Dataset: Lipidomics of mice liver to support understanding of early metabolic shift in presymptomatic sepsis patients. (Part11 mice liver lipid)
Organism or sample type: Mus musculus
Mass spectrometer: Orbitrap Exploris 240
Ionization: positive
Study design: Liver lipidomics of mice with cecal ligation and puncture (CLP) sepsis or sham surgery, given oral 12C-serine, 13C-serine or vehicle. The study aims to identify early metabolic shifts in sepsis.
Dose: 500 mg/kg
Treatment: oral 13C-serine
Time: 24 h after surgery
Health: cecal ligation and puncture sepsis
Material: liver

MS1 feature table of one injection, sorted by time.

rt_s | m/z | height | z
797 | 780.795 | 5.3e5 | -
797 | 767.788 | 5.3e5 | -
797 | 799.840 | 5.2e5 | -
797 | 780.574 | 5.1e5 | 3
797 | 823.479 | 5.1e5 | -
797 | 756.894 | 5.0e5 | -
797 | 992.737 | 4.9e5 | -
797 | 817.978 | 4.9e5 | -
797 | 784.243 | 4.9e5 | -
797 | 843.495 | 4.7e5 | -
797 | 803.468 | 4.7e5 | -
797 | 792.138 | 4.6e5 | -
797 | 1154.853 | 4.6e5 | -
797 | 830.485 | 4.6e5 | -
797 | 828.734 | 4.6e5 | -
797 | 755.000 | 4.4e5 | -
797 | 815.976 | 4.4e5 | 2
797 | 780.685 | 4.4e5 | -
797 | 738.765 | 4.4e5 | -
797 | 823.228 | 4.3e5 | -
797 | 772.069 | 4.3e5 | -
797 | 845.119 | 4.1e5 | -
797 | 1155.105 | 4.0e5 | -
797 | 848.870 | 3.9e5 | -
797 | 834.236 | 3.8e5 | -
797 | 865.575 | 3.8e5 | -
797 | 848.998 | 3.7e5 | -
797 | 858.249 | 3.7e5 | -
797 | 869.138 | 3.6e5 | -
797 | 798.696 | 3.6e5 | -
797 | 1140.591 | 3.5e5 | -
797 | 951.114 | 3.5e5 | -
797 | 746.993 | 3.3e5 | -
797 | 810.346 | 3.0e5 | -
797 | 821.107 | 2.9e5 | -
797 | 1102.265 | 2.9e5 | -
798 | 849.599 | 9.4e5 | 1
798 | 782.574 | 7.7e5 | -
798 | 766.234 | 7.6e5 | -
798 | 776.076 | 6.9e5 | -
798 | 788.577 | 6.9e5 | -
798 | 769.565 | 6.5e5 | -
798 | 861.632 | 6.3e5 | -
798 | 769.457 | 6.2e5 | -
798 | 816.598 | 6.1e5 | -
798 | 764.453 | 5.9e5 | -
798 | 825.106 | 5.9e5 | -
798 | 843.370 | 5.5e5 | -
798 | 865.635 | 5.5e5 | 1
798 | 759.673 | 5.4e5 | -
798 | 790.460 | 5.2e5 | -
798 | 761.227 | 5.2e5 | 3
798 | 757.893 | 5.2e5 | -
798 | 812.223 | 5.1e5 | -
798 | 800.144 | 4.9e5 | -
798 | 753.445 | 4.8e5 | -
798 | 767.565 | 4.8e5 | 3
798 | 748.439 | 4.8e5 | -
798 | 776.018 | 4.8e5 | -
798 | 939.300 | 4.7e5 | -
798 | 939.098 | 4.6e5 | -
798 | 754.778 | 4.5e5 | -
798 | 753.001 | 4.4e5 | 3
798 | 717.533 | 4.4e5 | -
798 | 774.351 | 4.3e5 | -
798 | 781.326 | 4.2e5 | -
798 | 834.112 | 4.2e5 | -
798 | 795.840 | 4.2e5 | 2
798 | 876.142 | 4.1e5 | -
798 | 787.246 | 4.1e5 | -
798 | 756.336 | 4.1e5 | 3
798 | 823.356 | 4.1e5 | -
798 | 764.673 | 4.0e5 | -
798 | 845.244 | 4.0e5 | -
798 | 919.673 | 4.0e5 | -
798 | 775.790 | 3.9e5 | -
798 | 785.914 | 3.9e5 | -
798 | 824.982 | 3.9e5 | -
798 | 856.130 | 3.9e5 | -
798 | 758.115 | 3.8e5 | -
798 | 736.988 | 3.8e5 | -
798 | 764.896 | 3.7e5 | -
798 | 766.122 | 3.7e5 | 3
798 | 785.800 | 3.6e5 | -
798 | 783.077 | 3.5e5 | -
798 | 841.494 | 3.5e5 | -
798 | 745.105 | 3.4e5 | -
798 | 826.858 | 3.4e5 | -
798 | 801.921 | 3.1e5 | -
798 | 866.885 | 3.0e5 | -
799 | 801.588 | 8.5e5 | -
799 | 764.568 | 8.4e5 | 2
799 | 793.584 | 7.8e5 | -
799 | 806.599 | 7.4e5 | -
799 | 777.575 | 7.1e5 | -
799 | 826.982 | 7.1e5 | -
799 | 799.464 | 6.6e5 | -
799 | 811.602 | 6.6e5 | 2
799 | 812.347 | 6.4e5 | -
799 | 770.901 | 6.2e5 | 3
